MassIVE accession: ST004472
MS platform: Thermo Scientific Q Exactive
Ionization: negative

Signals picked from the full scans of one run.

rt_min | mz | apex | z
3.92 | 236.105 | 2.6e5 | 1
3.94 | 356.171 | 2.1e5 | -
3.98 | 158.125 | 3.2e5 | -
3.98 | 101.057 | 8.9e4 | -
3.98 | 96.977 | 6.8e4 | -
4.00 | 157.997 | 3.4e5 | -
4.04 | 118.030 | 1.9e5 | -
4.04 | 255.362 | 8.6e4 | -
4.04 | 314.130 | 4.3e4 | -
4.04 | 226.995 | 3.7e4 | -
4.06 | 158.124 | 3.6e5 | -
4.06 | 241.217 | 1.8e5 | 1
4.06 | 258.921 | 1.8e5 | -
4.06 | 107.050 | 1.7e5 | -
4.06 | 105.979 | 1.1e5 | -
4.06 | 276.931 | 9.2e4 | -
4.06 | 336.898 | 8.8e4 | -
4.06 | 300.968 | 7.1e4 | -
4.06 | 339.927 | 6.8e4 | -
4.06 | 295.183 | 5.2e4 | -
4.06 | 163.113 | 4.7e4 | -
4.06 | 149.969 | 4.7e4 | -
4.06 | 136.026 | 4.3e4 | -
4.06 | 257.925 | 4.1e4 | -
4.06 | 357.938 | 3.8e4 | -
4.09 | 249.051 | 3.1e5 | -
4.09 | 157.998 | 3.1e5 | -
4.09 | 112.985 | 1.5e5 | -
4.09 | 155.027 | 1.5e5 | -
4.09 | 221.104 | 1.4e5 | 1
4.09 | 161.108 | 5.3e4 | -
4.11 | 96.977 | 1.5e5 | -
4.11 | 205.159 | 6.7e4 | -
4.13 | 222.990 | 7.5e4 | -
4.16 | 146.966 | 2.9e5 | -
4.16 | 101.056 | 2.2e5 | -
4.16 | 198.954 | 1.4e5 | -
4.16 | 282.073 | 5.2e4 | -
4.16 | 253.123 | 4.5e4 | -
4.16 | 186.077 | 4.1e4 | -
4.16 | 159.009 | 3.7e4 | -
4.18 | 213.186 | 1.2e5 | -
4.18 | 313.078 | 1.1e5 | -
4.18 | 365.117 | 9.4e4 | -
4.18 | 105.046 | 6.6e4 | -
4.18 | 235.121 | 5.9e4 | -
4.18 | 129.009 | 5.5e4 | -
4.18 | 124.984 | 5.0e4 | -
4.18 | 173.957 | 4.4e4 | -
4.18 | 184.069 | 4.3e4 | -
4.18 | 240.059 | 3.8e4 | -
4.18 | 244.137 | 3.7e4 | -
4.18 | 134.973 | 3.6e4 | -
4.21 | 132.082 | 3.2e5 | 1
4.21 | 203.082 | 3.1e5 | 1
4.21 | 165.040 | 2.3e5 | -
4.21 | 176.071 | 2.3e5 | -
4.21 | 239.059 | 2.2e5 | -
4.21 | 221.154 | 1.9e5 | 1
4.21 | 512.268 | 1.9e5 | 1
4.21 | 108.022 | 1.4e5 | -
4.21 | 196.025 | 1.0e5 | -
4.21 | 331.267 | 8.3e4 | -
4.21 | 352.213 | 7.2e4 | -
4.21 | 220.147 | 6.4e4 | -
4.21 | 295.609 | 6.1e4 | -
4.21 | 153.067 | 5.5e4 | -
4.21 | 250.055 | 5.2e4 | -
4.21 | 96.960 | 3.8e4 | -
4.21 | 215.119 | 3.7e4 | -
4.23 | 167.061 | 3.8e5 | -
4.23 | 80.917 | 3.7e5 | -
4.23 | 297.243 | 2.7e5 | 1
4.23 | 81.046 | 9.5e4 | -
4.23 | 206.001 | 7.1e4 | -
4.23 | 328.109 | 5.3e4 | -
4.23 | 327.181 | 4.5e4 | -
4.23 | 301.119 | 4.1e4 | -
4.23 | 308.187 | 4.0e4 | -
4.23 | 325.184 | 3.6e4 | -
4.26 | 269.212 | 4.0e5 | 1
4.26 | 78.919 | 3.6e5 | -
4.26 | 185.154 | 2.9e5 | -
4.26 | 151.040 | 1.8e5 | -
4.26 | 116.928 | 1.7e5 | -
4.26 | 147.012 | 1.7e5 | -
4.26 | 181.017 | 1.6e5 | 1
4.26 | 187.051 | 1.6e5 | -
4.26 | 119.947 | 1.1e5 | -
4.26 | 191.979 | 1.1e5 | -
4.26 | 249.088 | 1.0e5 | -
4.26 | 152.046 | 9.8e4 | -
4.26 | 122.976 | 9.6e4 | -
4.26 | 205.062 | 9.6e4 | -
4.26 | 113.024 | 8.5e4 | -
4.26 | 84.009 | 7.8e4 | -
4.26 | 312.908 | 7.7e4 | -
4.26 | 191.107 | 7.6e4 | -
4.26 | 276.978 | 6.9e4 | -
4.26 | 123.045 | 6.2e4 | -
4.26 | 86.983 | 5.8e4 | -
4.26 | 209.067 | 5.1e4 | -
4.26 | 103.040 | 5.1e4 | -
4.26 | 213.015 | 5.1e4 | -
4.26 | 201.103 | 5.0e4 | -
4.26 | 253.087 | 4.8e4 | -
4.26 | 287.104 | 4.5e4 | -
4.26 | 153.030 | 4.4e4 | -
4.26 | 120.056 | 4.2e4 | -
4.26 | 74.015 | 4.2e4 | -
4.26 | 121.944 | 4.1e4 | -
4.26 | 136.015 | 3.6e4 | -
4.28 | 92.928 | 2.4e5 | -
4.28 | 135.945 | 2.4e5 | -
4.28 | 108.045 | 1.6e5 | -
4.28 | 253.144 | 1.5e5 | -
4.28 | 94.925 | 1.5e5 | -
4.28 | 330.919 | 1.5e5 | -
4.28 | 381.192 | 1.5e5 | -
4.28 | 100.992 | 1.4e5 | -
4.28 | 156.066 | 1.4e5 | -
4.28 | 167.020 | 1.4e5 | -
4.28 | 331.093 | 1.2e5 | -
4.28 | 289.102 | 1.2e5 | -
4.28 | 158.028 | 1.2e5 | -
4.28 | 223.028 | 1.1e5 | -
4.28 | 98.949 | 1.1e5 | -
4.28 | 391.288 | 1.1e5 | -
4.28 | 137.940 | 1.0e5 | -
4.28 | 137.986 | 9.6e4 | -
4.28 | 486.124 | 9.6e4 | -
4.28 | 145.087 | 9.5e4 | -
4.28 | 187.107 | 9.1e4 | -
4.28 | 209.154 | 9.0e4 | -
4.28 | 130.996 | 8.0e4 | -
4.28 | 138.056 | 8.0e4 | -
4.28 | 168.030 | 7.7e4 | -
4.28 | 173.004 | 7.4e4 | -
4.28 | 221.121 | 5.6e4 | -
4.28 | 145.050 | 5.4e4 | -
4.28 | 291.114 | 5.1e4 | -
4.28 | 129.102 | 5.0e4 | -
4.28 | 328.168 | 4.9e4 | -
4.28 | 295.228 | 4.9e4 | -
4.28 | 196.842 | 4.8e4 | -
4.28 | 112.999 | 4.7e4 | -
4.28 | 141.046 | 4.6e4 | -
4.28 | 241.066 | 4.2e4 | -
4.28 | 127.040 | 3.9e4 | -
4.28 | 112.077 | 3.9e4 | -
4.28 | 134.036 | 3.8e4 | -
4.28 | 167.071 | 3.8e4 | -
4.28 | 212.129 | 3.6e4 | -
4.30 | 165.019 | 4.1e5 | -
4.30 | 92.050 | 4.0e5 | -
4.30 | 162.019 | 3.4e5 | -
4.30 | 165.055 | 3.1e5 | -
4.30 | 84.020 | 2.6e5 | -
4.30 | 173.072 | 2.3e5 | -
4.30 | 187.054 | 2.3e5 | -
4.30 | 131.069 | 2.0e5 | -
4.30 | 299.259 | 1.8e5 | -
4.30 | 99.009 | 1.6e5 | -
4.30 | 227.028 | 1.4e5 | -
4.30 | 145.053 | 1.4e5 | -
4.30 | 281.041 | 9.5e4 | -
4.30 | 106.041 | 9.1e4 | -
4.30 | 215.082 | 9.0e4 | -
4.30 | 96.970 | 8.5e4 | -
4.30 | 155.108 | 7.5e4 | -
4.30 | 88.004 | 7.2e4 | -
4.30 | 241.181 | 6.7e4 | -
4.30 | 185.039 | 6.3e4 | -
4.30 | 194.046 | 6.2e4 | -
4.30 | 180.030 | 6.0e4 | -
4.30 | 167.046 | 5.7e4 | -
4.30 | 227.165 | 5.6e4 | -
4.30 | 117.019 | 5.5e4 | -
4.30 | 173.118 | 5.3e4 | -
4.30 | 134.061 | 5.3e4 | -
4.30 | 159.102 | 5.1e4 | -
4.30 | 114.019 | 5.1e4 | -
4.30 | 227.041 | 5.1e4 | -
4.30 | 112.004 | 5.0e4 | -
4.30 | 112.015 | 4.9e4 | -
4.30 | 240.028 | 4.7e4 | -
4.30 | 91.055 | 3.9e4 | -
4.30 | 170.082 | 3.8e4 | -
4.30 | 177.030 | 3.6e4 | -
4.33 | 235.181 | 4.0e5 | -
4.33 | 255.171 | 2.9e5 | -
4.33 | 271.228 | 2.2e5 | -
4.33 | 149.024 | 2.2e5 | -
4.33 | 167.035 | 1.7e5 | -
4.33 | 199.134 | 1.4e5 | -
4.33 | 255.053 | 1.3e5 | -
4.33 | 189.067 | 1.3e5 | -
4.33 | 185.118 | 1.3e5 | -
4.33 | 213.149 | 1.2e5 | -
4.33 | 161.035 | 1.2e5 | -
4.33 | 117.054 | 1.1e5 | -
4.33 | 141.092 | 1.0e5 | -
4.33 | 163.015 | 9.9e4 | -
4.33 | 178.051 | 9.3e4 | -
4.33 | 94.030 | 9.0e4 | -
4.33 | 112.040 | 8.8e4 | -
4.33 | 176.035 | 8.0e4 | -
4.33 | 139.015 | 7.8e4 | -
4.33 | 192.030 | 7.5e4 | -
4.33 | 211.134 | 7.3e4 | -
4.33 | 122.025 | 7.2e4 | -
4.33 | 225.007 | 7.1e4 | -
4.33 | 201.113 | 7.1e4 | -
4.33 | 203.046 | 6.7e4 | -
4.33 | 185.082 | 6.7e4 | -
4.33 | 206.082 | 5.7e4 | -
4.33 | 189.030 | 5.5e4 | -
4.33 | 198.113 | 5.2e4 | -
4.33 | 313.238 | 4.9e4 | -
4.33 | 227.129 | 4.4e4 | -
4.33 | 119.025 | 4.3e4 | -
4.33 | 175.051 | 4.0e4 | -
4.33 | 142.051 | 3.9e4 | -
4.33 | 239.129 | 3.8e4 | -
4.35 | 164.035 | 4.0e5 | -
4.35 | 183.066 | 4.0e5 | -
4.35 | 267.090 | 3.6e5 | -
4.35 | 85.029 | 3.3e5 | -
4.35 | 279.098 | 3.1e5 | -
4.35 | 156.030 | 3.0e5 | -
4.35 | 790.539 | 2.7e5 | -
4.35 | 218.093 | 2.6e5 | 1
4.35 | 738.507 | 2.3e5 | -
4.35 | 150.056 | 2.1e5 | -
4.35 | 98.025 | 2.1e5 | -
4.35 | 184.061 | 1.6e5 | -
4.35 | 215.015 | 1.5e5 | -
4.35 | 233.002 | 1.4e5 | -
4.35 | 763.511 | 1.2e5 | -
4.35 | 140.035 | 9.5e4 | -
4.35 | 742.539 | 9.2e4 | 1
4.35 | 124.040 | 8.9e4 | -
4.35 | 157.087 | 8.1e4 | -
4.35 | 170.046 | 7.7e4 | -
4.35 | 125.035 | 7.2e4 | -
4.35 | 313.094 | 7.2e4 | -
4.35 | 71.013 | 7.1e4 | -
4.35 | 178.014 | 7.0e4 | -
4.35 | 765.527 | 6.8e4 | -
4.35 | 185.035 | 6.8e4 | -
4.35 | 139.076 | 6.5e4 | -
4.35 | 126.019 | 6.5e4 | -
4.35 | 196.061 | 6.4e4 | -
4.35 | 187.097 | 6.0e4 | -
4.35 | 127.076 | 5.6e4 | -
4.35 | 100.040 | 5.5e4 | -
4.35 | 113.036 | 5.1e4 | -
4.35 | 351.219 | 4.9e4 | -
4.35 | 134.025 | 4.1e4 | -
4.35 | 99.045 | 4.1e4 | -
4.35 | 181.025 | 3.6e4 | -
4.38 | 184.051 | 2.2e5 | -
4.38 | 154.051 | 2.0e5 | -
4.38 | 165.078 | 2.0e5 | -
4.38 | 263.115 | 1.2e5 | -
4.38 | 261.034 | 7.6e4 | -
4.38 | 714.508 | 6.5e4 | -
4.38 | 137.083 | 6.1e4 | -
4.38 | 122.072 | 5.7e4 | -
4.38 | 217.012 | 4.6e4 | -
4.38 | 128.035 | 4.3e4 | -
4.40 | 116.934 | 2.1e5 | -
4.40 | 297.134 | 4.3e4 | -
4.42 | 182.082 | 6.2e4 | -
4.45 | 336.898 | 7.8e4 | 1
4.47 | 894.585 | 8.4e4 | 1
4.47 | 892.605 | 8.2e4 | 1
4.47 | 333.109 | 4.8e4 | -
4.47 | 232.924 | 4.4e4 | -
4.50 | 868.606 | 3.4e5 | 1
4.50 | 870.586 | 3.4e5 | 1
4.50 | 194.906 | 7.2e4 | -
4.50 | 188.905 | 4.6e4 | -
4.50 | 229.009 | 4.2e4 | -
4.50 | 279.092 | 3.7e4 | -
4.52 | 864.575 | 1.1e5 | 1
4.52 | 866.554 | 1.1e5 | 1
4.52 | 146.908 | 4.9e4 | -
4.52 | 220.179 | 3.7e4 | -
4.55 | 840.575 | 2.3e5 | 1
4.55 | 842.555 | 2.1e5 | 1
4.55 | 251.097 | 5.5e4 | -
4.57 | 187.051 | 1.6e5 | -
4.57 | 168.056 | 8.8e4 | -
4.57 | 281.108 | 4.1e4 | -
4.60 | 844.607 | 9.6e4 | 1
4.60 | 846.586 | 8.5e4 | 1
4.60 | 83.036 | 6.6e4 | -
4.60 | 263.052 | 5.8e4 | -
4.60 | 295.086 | 5.3e4 | -
4.60 | 236.033 | 4.9e4 | -
4.60 | 119.035 | 4.7e4 | -
4.62 | 181.062 | 3.7e5 | 1
4.62 | 95.980 | 3.3e5 | -
4.62 | 99.006 | 1.2e5 | -
4.62 | 406.428 | 9.4e4 | 1
4.62 | 156.001 | 8.8e4 | -
4.62 | 200.056 | 7.0e4 | -
4.62 | 488.170 | 6.1e4 | -
4.62 | 405.903 | 6.0e4 | -
4.62 | 96.985 | 5.5e4 | -
4.62 | 130.931 | 5.3e4 | -
4.62 | 221.030 | 4.7e4 | -
4.62 | 78.967 | 3.9e4 | -
4.64 | 96.977 | 2.2e5 | -
4.64 | 120.016 | 1.3e5 | 1
4.64 | 818.555 | 1.3e5 | 1
4.64 | 78.986 | 1.0e5 | -
4.64 | 222.990 | 6.2e4 | -
4.64 | 158.126 | 5.5e4 | -
4.64 | 118.005 | 5.2e4 | -
4.64 | 77.969 | 4.4e4 | -
4.64 | 137.027 | 4.0e4 | -
4.67 | 196.994 | 2.4e5 | -
4.67 | 816.575 | 1.5e5 | 1
4.67 | 366.161 | 1.4e5 | 1
4.67 | 166.983 | 1.0e5 | -
4.67 | 300.968 | 7.4e4 | -
4.67 | 405.909 | 5.0e4 | -
4.67 | 144.066 | 3.6e4 | -
4.69 | 173.957 | 7.1e4 | -
4.69 | 278.000 | 6.9e4 | -
4.69 | 146.082 | 5.8e4 | -
4.69 | 174.954 | 4.2e4 | -
4.69 | 111.025 | 3.7e4 | -
4.72 | 154.947 | 3.3e5 | -
4.72 | 94.951 | 8.8e4 | -
4.72 | 257.925 | 3.6e4 | -
4.74 | 235.953 | 2.3e5 | -
4.74 | 276.931 | 9.2e4 | -
4.74 | 136.991 | 5.2e4 | -
4.74 | 232.979 | 4.6e4 | -
4.77 | 95.010 | 7.1e4 | -
4.77 | 158.126 | 5.2e4 | -
4.79 | 258.921 | 1.4e5 | -
4.79 | 194.940 | 4.1e4 | -
4.81 | 156.998 | 6.6e4 | -
4.81 | 176.983 | 5.0e4 | -
4.81 | 156.991 | 4.2e4 | -
4.84 | 100.985 | 5.2e4 | -
4.89 | 135.031 | 5.6e4 | -
4.91 | 159.009 | 6.9e4 | -
4.94 | 124.051 | 1.8e5 | -
4.94 | 105.038 | 1.3e5 | -
4.94 | 94.951 | 8.8e4 | -
4.96 | 157.997 | 6.2e4 | -
4.96 | 173.091 | 6.1e4 | -
4.99 | 209.045 | 2.2e5 | 1
4.99 | 221.104 | 1.0e5 | -
5.01 | 134.973 | 5.9e4 | -
5.01 | 157.024 | 4.8e4 | -
5.04 | 109.041 | 2.2e5 | -
5.06 | 158.124 | 6.2e4 | -
5.06 | 147.032 | 4.6e4 | -
5.09 | 96.009 | 7.8e4 | -
5.09 | 205.062 | 7.4e4 | -
5.11 | 219.175 | 2.2e5 | -
5.11 | 136.040 | 1.5e5 | -
5.11 | 146.966 | 1.3e5 | -
5.11 | 149.043 | 5.1e4 | -
5.11 | 115.004 | 4.9e4 | -
5.11 | 121.944 | 4.6e4 | -
5.14 | 147.066 | 8.5e4 | -
5.14 | 212.068 | 7.7e4 | -
5.14 | 74.962 | 5.2e4 | -
5.16 | 146.025 | 3.2e5 | -
5.16 | 119.947 | 1.5e5 | -
5.16 | 207.089 | 4.5e4 | -
5.19 | 210.931 | 2.6e5 | -
5.19 | 312.908 | 1.2e5 | 1
5.19 | 247.120 | 7.8e4 | -
5.19 | 209.934 | 6.1e4 | -
5.19 | 286.912 | 5.1e4 | -
5.21 | 86.025 | 1.9e5 | -
5.21 | 250.981 | 1.7e5 | -
5.21 | 252.978 | 6.2e4 | -
5.24 | 166.051 | 9.8e4 | -
5.24 | 94.951 | 7.5e4 | -
5.24 | 157.998 | 6.0e4 | -
5.26 | 293.028 | 3.6e4 | -
5.29 | 329.152 | 2.7e5 | 1
5.29 | 223.029 | 1.5e5 | -
5.29 | 225.026 | 1.2e5 | -
5.29 | 190.037 | 7.2e4 | -
5.29 | 110.025 | 6.9e4 | -
5.29 | 242.176 | 4.8e4 | -
5.29 | 80.965 | 4.5e4 | -
5.29 | 327.077 | 4.4e4 | -
5.31 | 150.886 | 4.9e4 | -
5.31 | 152.884 | 4.6e4 | -
